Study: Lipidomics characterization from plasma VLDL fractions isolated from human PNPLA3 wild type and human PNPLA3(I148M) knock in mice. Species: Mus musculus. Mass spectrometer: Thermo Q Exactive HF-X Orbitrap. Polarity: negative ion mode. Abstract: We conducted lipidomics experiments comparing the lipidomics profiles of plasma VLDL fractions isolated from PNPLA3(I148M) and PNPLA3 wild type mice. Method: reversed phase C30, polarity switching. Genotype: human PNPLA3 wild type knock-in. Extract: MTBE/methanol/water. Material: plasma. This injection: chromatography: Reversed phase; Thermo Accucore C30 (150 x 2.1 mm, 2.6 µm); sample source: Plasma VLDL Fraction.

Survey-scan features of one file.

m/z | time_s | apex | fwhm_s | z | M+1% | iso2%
248.8968 | 1242 | 4.9e5 | 7 | - | - | -
249.0063 | 1242 | 2.9e5 | 11 | - | - | -
248.9493 | 1242 | 2.6e5 | 13 | - | - | -
249.0018 | 1246 | 2.9e5 | 11 | - | - | -
249.0495 | 1247 | 6.5e5 | 11 | - | - | -
248.9044 | 1247 | 6.4e5 | 6 | - | - | -
502.9036 | 1250 | 3.5e5 | 20 | - | - | -
249.0423 | 1253 | 7.2e5 | 16 | - | - | -
248.9401 | 1253 | 3.1e5 | 11 | - | - | -
248.9002 | 1256 | 8.8e5 | 29 | - | - | -
212.9106 | 1260 | 3.2e5 | 5 | - | - | -
248.9038 | 1264 | 7.4e5 | 7 | - | - | -
249.0414 | 1269 | 4.9e5 | 3 | - | - | -
248.9018 | 1270 | 8.7e5 | 3 | - | - | -
280.9399 | 1271 | 2.2e6 | 17 | - | - | -
249.0019 | 1271 | 3.3e5 | 19 | - | - | -
248.9494 | 1271 | 2.7e5 | 13 | - | - | -
248.9930 | 1272 | 5.7e5 | 338 | - | - | -
504.9006 | 1272 | 3.8e5 | 255 | - | - | -
518.9161 | 1272 | 3.7e5 | 250 | - | - | -
468.9421 | 1272 | 2.5e5 | 16 | - | - | -
249.9638 | 1275 | 8.4e5 | 13 | - | - | -
248.9049 | 1275 | 4.5e5 | 3 | - | - | -
331.9731 | 1275 | 3.1e5 | 13 | - | - | -
353.9550 | 1275 | 2.9e5 | 10 | - | - | -
520.9110 | 1275 | 2.1e6 | 14 | 1 | 10 | -
253.1448 | 1275 | 2.8e5 | 55 | - | - | -
248.8981 | 1278 | 7.2e5 | 8 | - | - | -
248.9444 | 1278 | 2.8e5 | 20 | - | - | -
212.9107 | 1279 | 5.6e5 | 3 | - | - | -
248.9043 | 1282 | 6.4e5 | 5 | - | - | -
539.7881 | 1284 | 4.4e5 | 5 | - | - | -
500.7854 | 1284 | 4.1e5 | 5 | - | - | -
212.9106 | 1286 | 3.9e5 | 4 | - | - | -
294.9823 | 1286 | 3.8e5 | 365 | - | - | -
426.9684 | 1292 | 1.3e7 | 4 | 1 | 8 | 4
249.9769 | 1292 | 6.6e6 | 1155 | - | - | -
257.9394 | 1292 | 1.5e6 | 4 | - | - | -
248.9008 | 1292 | 1.3e6 | 4 | - | - | -
212.9106 | 1292 | 1.0e6 | 4 | - | - | -
280.9831 | 1292 | 8.5e5 | 178 | - | - | -
299.9193 | 1292 | 6.6e5 | 4 | - | - | -
543.0270 | 1292 | 5.5e5 | 4 | - | - | -
498.7877 | 1292 | 4.8e5 | 5 | - | - | -
516.9189 | 1292 | 4.5e5 | 13 | - | - | -
233.9308 | 1292 | 4.4e5 | 4 | - | - | -
228.9055 | 1292 | 4.1e5 | 4 | - | - | -
325.1845 | 1292 | 3.9e5 | 5 | - | - | -
236.9301 | 1292 | 3.8e5 | 4 | - | - | -
726.6459 | 1292 | 3.8e5 | 5 | - | - | -
311.1691 | 1292 | 3.7e5 | 4 | - | - | -
743.5968 | 1292 | 3.7e5 | 4 | - | - | -
797.6045 | 1292 | 3.5e5 | 7 | 1 | 77 | -
390.8712 | 1292 | 3.5e5 | 5 | - | - | -
552.8774 | 1292 | 3.5e5 | 44 | 1 | 28 | 84
232.9318 | 1292 | 3.5e5 | 5 | - | - | -
367.9073 | 1292 | 3.3e5 | 5 | - | - | -
225.8971 | 1292 | 2.9e5 | 5 | - | - | -
248.9493 | 1292 | 2.9e5 | 27 | - | - | -
550.8802 | 1292 | 2.6e5 | 19 | - | - | -
249.0493 | 1293 | 7.0e5 | 4 | - | - | -
249.0037 | 1294 | 3.2e5 | 27 | - | - | -
249.0457 | 1298 | 9.2e5 | 9 | - | - | -
248.8967 | 1298 | 4.6e5 | 9 | - | - | -
248.9451 | 1298 | 2.8e5 | 9 | - | - | -
248.9047 | 1302 | 6.3e5 | 12 | - | - | -
212.9106 | 1302 | 2.5e5 | 5 | - | - | -
248.9398 | 1305 | 3.1e5 | 16 | - | - | -
249.0428 | 1307 | 7.5e5 | 6 | - | - | -
248.9018 | 1308 | 7.9e5 | 12 | - | - | -
248.9424 | 1315 | 2.6e5 | 5 | - | - | -
639.5932 | 1328 | 8.5e5 | 253 | - | - | -
248.8993 | 1329 | 8.1e5 | 20 | - | - | -
248.9403 | 1329 | 3.6e5 | 10 | - | - | -
612.5646 | 1335 | 4.9e5 | 109 | 1 | 33 | -
695.6561 | 1337 | 6.5e5 | 215 | - | - | -
723.6876 | 1337 | 5.5e5 | 208 | - | - | -
640.5962 | 1337 | 4.5e5 | 194 | - | - | -
813.5993 | 1337 | 3.0e5 | 67 | - | - | -
249.0449 | 1338 | 9.1e5 | 51 | - | - | -
248.8975 | 1338 | 6.6e5 | 8 | - | - | -
248.9409 | 1338 | 3.4e5 | 5 | - | - | -
770.9619 | 1342 | 2.7e5 | 154 | - | - | -
249.0486 | 1344 | 7.9e5 | 3 | - | - | -
248.9048 | 1344 | 6.5e5 | 10 | - | - | -
539.7880 | 1348 | 7.4e5 | 10 | 1 | 26 | -
557.8341 | 1348 | 7.1e5 | 10 | - | - | -
553.8404 | 1348 | 5.7e5 | 8 | - | - | -
352.8545 | 1348 | 3.6e5 | 6 | - | - | -
667.6249 | 1349 | 7.0e5 | 80 | 1 | 55 | -
248.9425 | 1353 | 2.9e5 | 15 | - | - | -
696.6592 | 1354 | 3.8e5 | 46 | - | - | -
249.0018 | 1354 | 3.0e5 | 8 | - | - | -
249.0066 | 1357 | 3.4e5 | 21 | - | - | -
249.0477 | 1363 | 8.4e5 | 8 | - | - | -
541.4835 | 1364 | 4.4e5 | 232 | - | - | -
248.9622 | 1365 | 2.2e7 | 8 | 1 | 6 | 1
384.9359 | 1365 | 3.0e6 | 14 | 1 | 8 | -
306.1060 | 1365 | 9.5e5 | 23 | - | - | -
725.6431 | 1365 | 6.1e5 | 75 | - | - | -
247.1053 | 1365 | 6.0e5 | 285 | - | - | -
481.4634 | 1365 | 4.8e5 | 10 | 1 | 29 | -
353.9549 | 1365 | 4.1e5 | 7 | - | - | -
372.1139 | 1365 | 3.9e5 | 9 | - | - | -
439.4162 | 1365 | 3.9e5 | 14 | - | - | -
495.4792 | 1365 | 3.6e5 | 19 | 1 | 35 | -
509.4946 | 1365 | 3.2e5 | 26 | 1 | 35 | -
425.4007 | 1365 | 3.1e5 | 35 | 1 | 26 | -
709.6462 | 1365 | 2.8e5 | 8 | - | - | -
735.5825 | 1365 | 2.6e5 | 20 | - | - | -
651.6310 | 1365 | 2.6e5 | 9 | - | - | -
357.1035 | 1366 | 2.4e7 | 10 | 1 | 12 | 2
315.0927 | 1366 | 5.7e6 | 15 | 1 | 9 | 3
243.1101 | 1366 | 3.9e6 | 235 | 1 | 10 | -
279.0868 | 1366 | 2.7e6 | 10 | 1 | 9 | 33
286.0660 | 1366 | 2.7e6 | 9 | 1 | 9 | -
312.0430 | 1366 | 2.3e6 | 9 | 1 | 10 | -
745.6120 | 1366 | 2.0e6 | 219 | 1 | 61 | 16
289.1157 | 1366 | 1.9e6 | 195 | 1 | 11 | -
229.0942 | 1366 | 1.7e6 | 256 | 1 | 10 | -
343.0876 | 1366 | 1.7e6 | 8 | 1 | 13 | -
729.6170 | 1366 | 1.6e6 | 182 | 1 | 54 | -
383.0802 | 1366 | 1.2e6 | 17 | 1 | 15 | -
275.1001 | 1366 | 1.0e6 | 213 | - | - | -
226.9785 | 1366 | 9.8e5 | 508 | - | - | -
371.1189 | 1366 | 7.3e5 | 9 | 1 | 16 | -
267.0681 | 1366 | 4.8e5 | 9 | - | - | -
453.4321 | 1366 | 4.1e5 | 18 | 1 | 34 | -
467.4476 | 1366 | 3.7e5 | 24 | 2 | 63 | -
244.0554 | 1366 | 3.5e5 | 8 | - | - | -
1027.8675 | 1366 | 3.4e5 | 16 | 1 | 60 | -
588.8986 | 1366 | 3.1e5 | 8 | - | - | -
701.5851 | 1366 | 3.1e5 | 14 | 1 | 49 | -
212.9107 | 1366 | 3.0e5 | 5 | - | - | -
238.9317 | 1366 | 2.9e5 | 8 | - | - | -
237.0759 | 1366 | 2.7e5 | 9 | - | - | -
677.6826 | 1366 | 2.7e5 | 8 | 1 | 56 | -
537.5263 | 1366 | 2.7e5 | 9 | 1 | 40 | -
399.9603 | 1366 | 2.6e5 | 8 | - | - | -
442.8946 | 1366 | 2.6e5 | 9 | - | - | -
397.3690 | 1366 | 2.5e5 | 12 | - | - | -
565.5577 | 1366 | 2.5e5 | 8 | - | - | -
316.9482 | 1367 | 1.5e6 | 7 | - | - | -
265.0713 | 1367 | 1.4e6 | 10 | - | - | -
452.9234 | 1367 | 8.3e5 | 7 | - | - | -
263.9854 | 1367 | 5.7e5 | 7 | - | - | -
306.9194 | 1367 | 5.2e5 | 6 | - | - | -
331.9730 | 1367 | 4.9e5 | 6 | - | - | -
343.1240 | 1367 | 4.3e5 | 9 | - | - | -
679.6625 | 1367 | 3.6e5 | 8 | - | - | -
374.9070 | 1367 | 3.3e5 | 7 | - | - | -
707.6938 | 1367 | 3.3e5 | 8 | 1 | 62 | -
649.6514 | 1367 | 3.1e5 | 9 | 1 | 50 | -
272.0506 | 1367 | 3.1e5 | 13 | - | - | -
635.6364 | 1367 | 2.9e5 | 10 | - | - | -
621.6203 | 1367 | 2.9e5 | 8 | 1 | 40 | -
411.3850 | 1367 | 2.8e5 | 13 | - | - | -
663.6678 | 1368 | 2.9e5 | 11 | 1 | 47 | -
248.9495 | 1368 | 2.7e5 | 9 | - | - | -
317.0823 | 1368 | 2.6e5 | 82 | - | - | -
539.7879 | 1369 | 1.6e6 | 7 | - | - | -
557.8346 | 1369 | 1.0e6 | 6 | - | - | -
500.7852 | 1369 | 7.9e5 | 7 | - | - | -
352.8543 | 1369 | 5.4e5 | 6 | - | - | -
483.4427 | 1369 | 2.9e5 | 13 | - | - | -
498.7859 | 1369 | 2.7e5 | 5 | - | - | -
248.8960 | 1370 | 4.5e5 | 8 | - | - | -
688.9584 | 1371 | 3.3e5 | 63 | - | - | -
293.1763 | 1372 | 7.2e5 | 255 | - | - | -
724.6904 | 1373 | 3.5e5 | 118 | - | - | -
426.9683 | 1374 | 4.4e6 | 147 | - | - | -
427.9717 | 1377 | 4.8e5 | 146 | - | - | -
248.9411 | 1377 | 3.6e5 | 11 | - | - | -
248.9048 | 1380 | 5.6e5 | 10 | - | - | -
249.0019 | 1382 | 2.7e5 | 13 | - | - | -
249.0450 | 1383 | 8.7e5 | 12 | - | - | -
557.8341 | 1385 | 8.4e5 | 3 | - | - | -
248.9495 | 1386 | 2.5e5 | 13 | - | - | -
230.0473 | 1387 | 6.2e5 | 158 | - | - | -
249.0063 | 1387 | 3.2e5 | 11 | - | - | -
611.5616 | 1390 | 9.8e5 | 285 | - | - | -
249.0418 | 1392 | 6.6e5 | 9 | - | - | -
248.9972 | 1394 | 3.0e5 | 58 | - | - | -
539.7879 | 1395 | 6.8e5 | 7 | - | - | -
557.8341 | 1395 | 6.3e5 | 5 | - | - | -
500.7851 | 1395 | 4.8e5 | 6 | - | - | -
248.9035 | 1398 | 7.6e5 | 10 | - | - | -
248.9403 | 1399 | 3.1e5 | 10 | - | - | -
249.0479 | 1401 | 8.4e5 | 39 | - | - | -
248.8972 | 1401 | 6.5e5 | 9 | - | - | -
249.0034 | 1402 | 3.2e5 | 19 | - | - | -
751.7186 | 1402 | 4.1e5 | 150 | - | - | -
779.7501 | 1404 | 3.3e5 | 149 | - | - | -
569.5147 | 1405 | 3.7e5 | 153 | - | - | -
248.9973 | 1405 | 3.2e5 | 74 | - | - | -
557.8344 | 1406 | 3.8e5 | 4 | - | - | -
752.7214 | 1412 | 2.9e5 | 72 | 1 | 24 | -
506.8974 | 1412 | 2.7e5 | 57 | - | - | -
249.0059 | 1417 | 3.2e5 | 11 | - | - | -
625.5771 | 1421 | 3.0e5 | 59 | - | - | -
248.9450 | 1424 | 3.4e5 | 11 | - | - | -
583.5302 | 1425 | 1.2e6 | 291 | - | - | -
835.8124 | 1427 | 2.6e5 | 112 | - | - | -
249.0411 | 1428 | 4.5e5 | 19 | - | - | -
539.7880 | 1433 | 1.9e6 | 6 | - | - | -
557.8343 | 1433 | 1.5e6 | 6 | - | - | -
553.8403 | 1433 | 1.1e6 | 7 | - | - | -
500.7853 | 1433 | 1.1e6 | 6 | - | - | -
352.8542 | 1433 | 4.9e5 | 7 | - | - | -
496.7915 | 1433 | 3.4e5 | 5 | - | - | -
498.7867 | 1433 | 3.3e5 | 4 | - | - | -
511.7926 | 1433 | 3.1e5 | 5 | - | - | -
212.9107 | 1433 | 2.7e5 | 6 | - | - | -
248.9413 | 1438 | 3.5e5 | 17 | - | - | -
249.0018 | 1438 | 3.3e5 | 13 | - | - | -
248.8976 | 1439 | 7.0e5 | 14 | - | - | -
500.4395 | 1439 | 4.6e5 | 221 | - | - | -
538.8614 | 1442 | 2.7e5 | 57 | - | - | -
248.9048 | 1445 | 6.0e5 | 11 | - | - | -
249.0418 | 1450 | 5.7e5 | 22 | - | - | -
248.9443 | 1453 | 3.5e5 | 24 | - | - | -
543.0275 | 1453 | 3.0e5 | 147 | - | - | -
249.0494 | 1454 | 6.4e5 | 40 | - | - | -
248.9011 | 1456 | 8.8e5 | 30 | - | - | -
248.9048 | 1468 | 6.7e5 | 25 | - | - | -
813.5992 | 1470 | 3.4e5 | 148 | - | - | -
257.9394 | 1471 | 2.8e5 | 8 | - | - | -
249.0451 | 1475 | 8.9e5 | 68 | - | - | -
248.9452 | 1477 | 3.2e5 | 7 | - | - | -
555.4987 | 1478 | 1.5e6 | 234 | - | - | -
249.0053 | 1478 | 3.6e5 | 28 | - | - | -
248.9494 | 1479 | 2.7e5 | 19 | - | - | -
222.9694 | 1482 | 2.9e5 | 251 | - | - | -
528.4704 | 1485 | 7.0e5 | 251 | - | - | -
557.8345 | 1486 | 7.6e5 | 3 | - | - | -
556.5017 | 1496 | 6.9e5 | 150 | - | - | -
499.4362 | 1498 | 1.2e6 | 232 | - | - | -
513.4518 | 1498 | 4.3e5 | 206 | - | - | -
248.9013 | 1499 | 8.7e5 | 49 | - | - | -
249.0415 | 1499 | 5.7e5 | 16 | - | - | -
485.4205 | 1499 | 4.1e5 | 213 | - | - | -
597.5459 | 1502 | 3.2e5 | 17 | - | - | -
807.7812 | 1502 | 2.6e5 | 23 | - | - | -
527.4673 | 1503 | 1.7e6 | 233 | - | - | -
248.9494 | 1503 | 2.8e5 | 5 | - | - | -
797.6037 | 1503 | 2.5e5 | 43 | - | - | -
584.5334 | 1506 | 5.6e5 | 290 | - | - | -
457.3890 | 1506 | 3.1e5 | 189 | - | - | -
248.9973 | 1507 | 2.7e5 | 43 | - | - | -
249.0490 | 1510 | 7.9e5 | 24 | - | - | -
249.0052 | 1512 | 3.3e5 | 24 | - | - | -
229.0441 | 1516 | 7.9e6 | 164 | - | - | -
248.8981 | 1516 | 6.9e5 | 24 | - | - | -
251.0917 | 1519 | 5.4e5 | 7 | - | - | -
343.1241 | 1519 | 3.7e5 | 16 | - | - | -
287.0986 | 1519 | 3.3e5 | 13 | - | - | -
329.1084 | 1520 | 9.8e6 | 8 | 1 | 11 | 2
299.0977 | 1520 | 7.3e5 | 8 | - | - | -
367.1353 | 1520 | 6.0e5 | 10 | 1 | 13 | -
231.1100 | 1520 | 3.9e5 | 6 | - | - | -
215.1148 | 1520 | 4.5e6 | 7 | 1 | 10 | -
261.1207 | 1520 | 3.3e6 | 7 | 1 | 12 | -
452.9235 | 1520 | 9.3e5 | 6 | - | - | -
656.8868 | 1520 | 2.8e5 | 7 | - | - | -
397.1459 | 1520 | 2.5e5 | 5 | - | - | -
316.9482 | 1521 | 2.3e6 | 6 | 1 | 6 | -
427.1563 | 1521 | 9.9e5 | 6 | 1 | 14 | -
329.1583 | 1521 | 7.5e5 | 6 | - | - | -
588.8986 | 1521 | 4.6e5 | 7 | - | - | -
313.1634 | 1521 | 4.1e5 | 7 | - | - | -
201.0990 | 1521 | 4.0e5 | 25 | - | - | -
415.1569 | 1521 | 3.4e5 | 7 | - | - | -
375.1641 | 1521 | 3.1e5 | 7 | - | - | -
299.1478 | 1521 | 2.9e5 | 8 | - | - | -
443.1514 | 1521 | 2.9e5 | 10 | - | - | -
386.1302 | 1521 | 2.7e5 | 10 | - | - | -
343.1739 | 1522 | 6.8e5 | 6 | - | - | -
359.1692 | 1522 | 4.9e5 | 6 | - | - | -
378.9190 | 1522 | 3.2e5 | 7 | - | - | -
457.1673 | 1523 | 7.7e5 | 7 | 1 | 17 | -
389.1798 | 1523 | 6.1e5 | 6 | - | - | -
294.9538 | 1523 | 5.8e5 | 7 | 1 | 17 | 16
310.9313 | 1523 | 4.5e5 | 7 | - | - | -
362.9415 | 1523 | 4.4e5 | 6 | - | - | -
227.0284 | 1523 | 4.2e5 | 9 | - | - | -
303.9141 | 1523 | 2.8e5 | 8 | - | - | -
371.9015 | 1523 | 2.7e5 | 8 | - | - | -
226.9659 | 1524 | 1.0e6 | 9 | 1 | 13 | 13
242.9437 | 1524 | 7.5e5 | 9 | - | - | -
254.9912 | 1525 | 5.0e5 | 7 | - | - | -
362.8760 | 1525 | 3.2e5 | 12 | - | - | -
471.9437 | 1529 | 3.8e5 | 12 | - | - | -
352.8542 | 1529 | 7.8e5 | 5 | - | - | -
348.8596 | 1529 | 4.2e5 | 5 | - | - | -
317.9657 | 1529 | 3.2e5 | 6 | - | - | -
207.9310 | 1529 | 2.6e5 | 4 | - | - | -
257.9394 | 1530 | 5.2e5 | 11 | - | - | -
249.0494 | 1532 | 3.4e5 | 14 | - | - | -
248.9616 | 1533 | 1.5e6 | 34 | - | - | -
215.8683 | 1536 | 7.3e5 | 5 | - | - | -
207.8366 | 1536 | 2.7e5 | 3 | - | - | -
217.8654 | 1536 | 4.9e5 | 5 | - | - | -
235.9262 | 1537 | 1.3e7 | 5 | 1 | 4 | 2
231.9317 | 1537 | 5.2e6 | 5 | - | - | -
352.8542 | 1537 | 3.7e6 | 3 | - | - | -
469.7818 | 1537 | 2.9e6 | 3 | - | - | -
225.8973 | 1537 | 2.1e6 | 5 | - | - | -
348.8598 | 1537 | 1.3e6 | 3 | - | - | -
233.9307 | 1537 | 9.2e5 | 5 | - | - | -
207.9310 | 1537 | 8.7e5 | 4 | - | - | -
303.9139 | 1537 | 7.2e5 | 5 | - | - | -
227.8943 | 1537 | 7.1e5 | 5 | - | - | -
239.9496 | 1537 | 6.7e5 | 5 | - | - | -
232.9312 | 1537 | 5.5e5 | 4 | - | - | -
317.9658 | 1537 | 4.8e5 | 5 | - | - | -
366.9061 | 1537 | 4.3e5 | 3 | - | - | -
299.9193 | 1537 | 3.7e5 | 5 | - | - | -
390.8710 | 1537 | 3.2e5 | 4 | - | - | -
293.8854 | 1537 | 3.0e5 | 5 | - | - | -
250.9815 | 1537 | 2.8e5 | 4 | - | - | -
247.9834 | 1537 | 2.6e5 | 4 | - | - | -
242.9437 | 1547 | 3.7e5 | 44 | - | - | -
304.9144 | 1551 | 4.2e5 | 29 | 1 | 10 | -
249.0457 | 1553 | 3.0e5 | 14 | - | - | -
235.9262 | 1555 | 1.1e7 | 4 | 1 | 4 | 2
231.9317 | 1555 | 3.8e6 | 4 | - | - | -
225.8973 | 1555 | 2.1e6 | 4 | - | - | -
207.9310 | 1555 | 8.5e5 | 4 | - | - | -
233.9307 | 1555 | 7.1e5 | 4 | - | - | -
215.8683 | 1555 | 6.7e5 | 4 | - | - | -
217.8654 | 1555 | 5.1e5 | 4 | - | - | -
232.9315 | 1555 | 3.5e5 | 4 | - | - | -
390.8713 | 1555 | 3.0e5 | 7 | - | - | -
248.8980 | 1558 | 2.5e5 | 12 | - | - | -
248.9614 | 1566 | 1.1e6 | 5 | - | - | -
248.9020 | 1566 | 2.7e5 | 19 | - | - | -
248.9615 | 1572 | 1.1e6 | 8 | - | - | -
225.8973 | 1587 | 3.9e5 | 4 | - | - | -
248.9615 | 1589 | 1.2e6 | 17 | - | - | -
231.9316 | 1617 | 1.2e6 | 4 | - | - | -
248.9615 | 1619 | 1.2e6 | 50 | - | - | -
231.9316 | 1622 | 1.9e6 | 4 | - | - | -
303.9139 | 1622 | 3.1e5 | 5 | - | - | -
231.9317 | 1646 | 1.5e6 | 4 | - | - | -
248.9615 | 1646 | 1.1e6 | 5 | - | - | -
225.8973 | 1646 | 9.5e5 | 3 | - | - | -
233.9308 | 1646 | 4.2e5 | 4 | - | - | -
303.9140 | 1646 | 3.6e5 | 5 | - | - | -
249.0458 | 1651 | 2.8e5 | 18 | - | - | -
248.9007 | 1656 | 2.9e5 | 20 | - | - | -
249.0425 | 1668 | 2.5e5 | 8 | - | - | -
248.8991 | 1670 | 2.8e5 | 10 | - | - | -
248.9642 | 1673 | 3.3e5 | 6 | - | - | -
249.0488 | 1673 | 2.7e5 | 7 | - | - | -
225.8972 | 1675 | 3.2e5 | 6 | - | - | -
248.9028 | 1676 | 3.2e5 | 16 | - | - | -
248.9047 | 1711 | 3.0e5 | 13 | - | - | -
